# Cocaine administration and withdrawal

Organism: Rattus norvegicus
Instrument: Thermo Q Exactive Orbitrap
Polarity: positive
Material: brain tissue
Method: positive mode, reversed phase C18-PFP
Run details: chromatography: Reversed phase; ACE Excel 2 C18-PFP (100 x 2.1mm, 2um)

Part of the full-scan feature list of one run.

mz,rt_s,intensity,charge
657.1,231,3.8e4,1
633.9,231,3.6e4,-
656.1,231,3.2e4,-
968.0,231,3.2e4,1
652.7,231,3.2e4,-
960.3,231,3.1e4,-
386.2,231,3.0e4,-
415.2,231,2.9e4,-
630.7,231,2.8e4,-
635.7,231,2.7e4,-
134.2,231,2.6e4,-
653.6,231,2.6e4,-
498.0,231,2.5e4,-
414.1,231,2.5e4,-
625.0,232,9.6e4,-
480.8,232,9.0e4,-
491.7,232,4.9e4,1
518.3,232,3.3e4,-
497.3,232,2.6e4,-
391.2,232,2.5e4,-
416.2,232,2.3e4,-
650.5,232,3.7e4,1
455.4,232,3.4e4,1
329.2,232,2.3e4,-
222.1,233,3.9e4,-
335.2,233,3.8e4,-
94.4,233,2.6e4,-
847.9,233,2.7e4,-
838.2,233,2.7e4,-
975.3,233,2.7e4,-
503.0,234,8.6e4,-
504.3,234,5.7e4,1
513.9,234,5.2e4,-
673.4,234,2.7e4,-
849.3,234,2.5e4,-
494.3,234,5.9e4,-
224.1,234,5.2e4,-
502.5,234,2.8e4,-
178.2,234,2.7e4,-
852.9,234,2.5e4,-
306.2,235,8.1e4,1
972.6,235,8.0e4,-
963.8,235,6.5e4,1
159.2,235,6.4e4,-
146.3,235,5.7e4,-
292.4,235,5.0e4,-
976.2,235,4.9e4,1
966.1,235,4.1e4,1
811.0,235,3.4e4,-
983.9,235,3.1e4,-
923.0,235,3.1e4,1
797.7,235,3.1e4,-
672.4,235,3.0e4,-
328.2,235,2.6e4,-
980.0,235,2.5e4,-
810.3,235,2.4e4,1
863.0,235,2.4e4,1
931.8,235,2.3e4,-
293.0,235,7.6e4,-
164.1,235,6.7e4,-
211.3,235,4.9e4,-
177.1,235,4.7e4,-
191.2,235,4.1e4,-
906.6,235,3.6e4,-
276.1,235,2.9e4,-
274.2,235,2.7e4,-
813.7,235,2.6e4,1
901.4,236,6.4e4,-
294.2,236,6.1e4,-
904.6,236,5.5e4,1
217.1,236,5.4e4,-
318.2,236,5.0e4,-
174.2,236,3.9e4,-
887.1,236,3.8e4,-
822.3,236,3.7e4,1
918.2,236,3.6e4,-
844.8,236,2.9e4,-
903.5,236,2.9e4,-
864.4,236,2.9e4,-
970.5,236,2.8e4,1
807.9,236,2.7e4,1
790.2,236,2.7e4,-
896.0,236,2.7e4,1
329.4,236,2.5e4,-
317.2,236,5.6e4,-
903.1,236,5.3e4,-
821.6,236,3.2e4,-
855.1,236,2.9e4,-
986.8,236,2.8e4,-
892.6,236,2.6e4,1
856.1,236,2.6e4,-
203.1,236,6.2e4,-
516.4,236,5.3e4,-
305.1,236,4.6e4,-
535.9,236,4.2e4,1
526.3,236,3.8e4,-
976.5,236,3.3e4,-
841.1,236,3.2e4,-
694.5,236,2.6e4,1
913.4,236,2.5e4,-
842.0,237,6.8e4,1
836.4,237,4.5e4,-
225.2,237,3.7e4,-
219.3,237,3.6e4,-
179.1,237,3.2e4,-
835.4,237,2.6e4,-
258.1,237,2.4e4,-
242.0,238,6.4e4,-
483.5,238,2.4e4,-
547.3,239,3.6e4,-
557.9,239,6.2e4,-
538.3,239,5.9e4,-
546.8,239,5.8e4,-
299.2,239,3.9e4,-
877.6,239,2.4e4,1
298.2,239,6.2e4,-
340.3,239,5.5e4,1
768.2,239,4.6e4,-
769.0,239,4.0e4,1
428.3,239,2.9e4,-
539.0,239,2.7e4,-
774.3,240,3.9e4,-
776.1,240,3.7e4,1
786.2,240,3.4e4,-
773.6,240,3.0e4,-
787.1,240,3.0e4,-
964.1,240,2.8e4,-
570.6,240,2.4e4,1
775.5,240,3.3e4,1
789.4,240,2.8e4,-
936.7,240,2.6e4,-
568.9,241,9.0e4,1
788.4,241,2.5e4,-
391.1,241,5.3e4,1
951.5,241,4.8e4,-
560.5,241,3.7e4,-
526.2,241,3.6e4,1
334.2,241,3.0e4,-
870.6,241,3.0e4,-
781.0,241,2.4e4,-
818.2,241,2.4e4,-
957.1,242,7.2e4,-
951.9,242,4.7e4,1
95.1,242,3.8e4,-
969.5,242,3.1e4,1
974.6,242,3.0e4,-
960.3,242,2.8e4,-
86.6,242,2.6e4,-
764.2,242,2.6e4,-
119.1,242,5.9e4,-
852.5,242,4.1e4,-
845.4,242,2.5e4,-
101.2,243,3.3e4,-
329.7,243,2.8e4,-
331.0,243,2.3e4,-
590.7,243,4.0e4,-
406.1,243,3.9e4,-
582.5,243,3.8e4,-
592.4,243,3.0e4,-
591.5,243,3.0e4,-
807.4,243,2.9e4,-
601.9,243,2.8e4,-
816.0,243,2.7e4,-
200.9,243,7.1e4,-
405.7,243,6.7e4,-
907.6,243,3.7e4,-
240.2,243,2.4e4,-
129.2,244,8.0e4,-
160.2,244,4.0e4,-
130.2,244,3.0e4,-
300.2,244,4.5e4,-
900.6,244,3.0e4,-
301.2,244,3.0e4,-
161.1,245,8.0e4,-
948.0,245,6.4e4,-
254.1,245,2.8e4,-
871.0,245,2.6e4,-
420.4,245,9.5e4,-
421.9,245,4.5e4,-
302.1,245,3.1e4,-
604.3,245,2.5e4,-
614.3,245,2.3e4,-
211.2,246,9.7e4,-
848.8,246,6.9e4,1
612.8,246,5.8e4,-
859.2,246,5.5e4,-
847.8,246,5.0e4,-
858.4,246,4.1e4,-
326.1,246,4.1e4,-
851.5,246,3.5e4,-
938.8,246,3.1e4,-
901.8,246,3.0e4,-
818.9,246,2.9e4,-
993.9,246,2.7e4,-
329.2,246,2.5e4,-
848.4,246,9.6e4,-
927.0,246,9.6e4,1
331.3,246,4.0e4,-
955.5,246,3.7e4,-
862.7,246,3.5e4,1
876.3,246,3.3e4,-
947.5,246,2.6e4,1
859.8,246,2.5e4,-
954.6,246,2.4e4,-
936.2,246,2.4e4,-
915.9,246,9.4e4,-
926.2,246,8.4e4,-
929.6,246,7.5e4,-
994.4,246,5.7e4,1
912.8,246,4.7e4,-
921.2,246,4.1e4,1
975.2,246,3.7e4,-
924.1,246,3.4e4,1
861.7,246,3.3e4,-
891.7,246,3.2e4,-
278.2,246,3.0e4,-
903.2,246,2.9e4,1
889.1,246,2.6e4,-
997.6,246,2.5e4,-
827.0,246,2.4e4,-
879.0,247,7.5e4,-
975.9,247,7.2e4,1
981.4,247,6.9e4,-
992.8,247,6.0e4,-
635.2,247,5.4e4,-
880.3,247,5.3e4,-
840.4,247,3.9e4,-
930.1,247,3.9e4,1
888.5,247,3.8e4,-
996.2,247,3.7e4,1
981.8,247,3.5e4,1
429.4,247,3.2e4,-
937.7,247,3.1e4,-
934.4,247,3.0e4,1
988.6,247,2.9e4,-
798.4,247,2.8e4,-
882.1,247,2.7e4,-
646.0,247,2.7e4,1
636.6,247,2.6e4,1
952.9,247,2.5e4,-
999.6,247,2.4e4,-
963.1,247,2.4e4,1
430.4,247,2.3e4,-
173.1,247,9.0e4,-
894.7,247,5.9e4,1
893.9,247,5.2e4,-
873.1,247,3.6e4,-
892.5,247,3.3e4,-
423.8,247,3.1e4,-
956.7,247,2.8e4,1
844.8,247,2.7e4,-
268.9,247,2.6e4,-
687.0,247,2.4e4,-
883.7,248,4.7e4,-
959.8,248,3.7e4,1
917.7,248,3.6e4,1
995.1,248,2.8e4,-
735.3,248,2.8e4,-
875.3,248,2.8e4,-
942.0,248,2.5e4,-
347.3,248,2.6e4,-
830.6,248,2.5e4,-
451.5,249,5.0e4,1
346.3,249,4.8e4,-
820.8,249,4.7e4,1
438.4,249,3.5e4,-
445.0,249,3.3e4,-
443.8,249,3.2e4,-
656.8,249,3.1e4,-
282.7,249,2.3e4,-
315.1,249,4.5e4,-
298.3,249,4.2e4,-
316.2,249,3.8e4,-
852.5,249,3.3e4,-
299.2,249,3.1e4,-
942.9,249,3.1e4,-
810.8,250,7.3e4,-
942.6,250,5.9e4,1
688.1,250,7.1e4,-
224.1,250,6.3e4,-
466.2,250,6.0e4,-
826.1,250,3.9e4,-
679.0,250,3.4e4,-
814.3,250,3.2e4,1
680.3,250,3.0e4,-
875.2,250,2.9e4,-
928.5,250,2.4e4,-
204.3,250,1.0e5,-
823.9,250,7.7e4,1
813.7,250,5.2e4,-
458.7,250,3.8e4,-
447.3,250,3.5e4,-
459.9,250,3.1e4,-
869.8,251,1.0e5,1
823.6,251,4.2e4,-
886.0,251,3.9e4,1
885.2,251,3.2e4,-
810.0,251,2.9e4,-
928.1,251,2.9e4,-
789.6,251,2.4e4,-
876.9,251,2.4e4,-
829.5,251,2.3e4,-
473.3,251,5.8e4,-
872.0,251,4.9e4,-
824.5,251,4.4e4,1
330.1,251,3.1e4,-
295.3,251,2.9e4,-
968.9,251,2.7e4,1
863.4,251,2.5e4,-
880.0,251,2.3e4,-
937.3,252,8.8e4,-
940.1,252,8.3e4,1
286.2,252,6.4e4,-
480.8,252,6.3e4,-
951.4,252,6.0e4,-
294.3,252,5.4e4,-
474.4,252,4.5e4,-
883.1,252,4.1e4,1
945.2,252,3.8e4,1
935.1,252,3.7e4,-
467.8,252,3.7e4,-
710.5,252,3.1e4,-
861.3,252,3.0e4,1
887.7,252,3.0e4,-
285.2,252,2.6e4,-
950.5,252,5.1e4,-
462.1,252,4.5e4,-
467.5,252,3.7e4,-
949.7,252,3.6e4,-
948.0,252,3.4e4,-
287.2,252,3.4e4,-
715.3,252,2.9e4,1
958.7,252,2.8e4,-
975.3,252,2.8e4,1
999.6,253,8.0e4,-
476.4,253,3.6e4,-
845.5,253,3.0e4,-
303.1,253,2.8e4,-
391.1,253,3.5e4,-
92.4,253,2.8e4,-
837.3,253,2.3e4,-
731.5,254,9.0e4,-
999.3,254,8.2e4,-
495.5,254,7.6e4,-
488.2,254,7.3e4,1
482.4,254,5.5e4,1
733.7,254,2.5e4,-
957.7,254,2.6e4,-
97.9,254,8.2e4,-
491.2,254,2.6e4,-
504.3,254,2.3e4,-
95.4,255,1.0e5,-
510.2,255,7.6e4,-
497.2,255,6.8e4,-
491.5,255,6.6e4,1
914.1,255,6.0e4,-
502.8,255,5.5e4,-
753.5,255,5.4e4,-
503.6,255,3.0e4,-
368.3,255,2.7e4,-
916.8,255,1.0e5,-
913.7,255,2.9e4,-
390.2,255,2.4e4,-
524.8,256,9.2e4,-
517.4,256,7.2e4,-
977.5,256,7.1e4,1
511.7,256,7.1e4,1
972.6,256,5.7e4,1
505.9,256,5.2e4,1
985.3,256,3.6e4,-
775.4,256,3.6e4,-
952.4,256,3.1e4,-
979.7,256,3.0e4,-
518.3,257,6.5e4,1
307.2,257,6.4e4,1
966.3,257,6.4e4,-
906.2,257,5.1e4,-
972.1,257,5.1e4,-
978.1,257,4.3e4,1
971.5,257,3.9e4,-
776.1,257,3.1e4,1
240.0,257,2.6e4,-
538.6,257,4.8e4,-
324.0,257,4.2e4,-
966.9,257,4.0e4,-
323.2,257,2.7e4,-
522.6,257,2.5e4,-
512.4,257,2.4e4,-
539.5,257,8.8e4,1
526.5,257,6.7e4,1
787.8,257,6.1e4,-
774.7,257,4.9e4,-
797.5,257,4.1e4,-
190.1,257,3.4e4,-
983.2,257,3.0e4,-
520.7,258,6.1e4,1
532.1,258,5.7e4,-
95.1,258,4.1e4,-
533.0,258,4.1e4,-
876.2,258,3.0e4,-
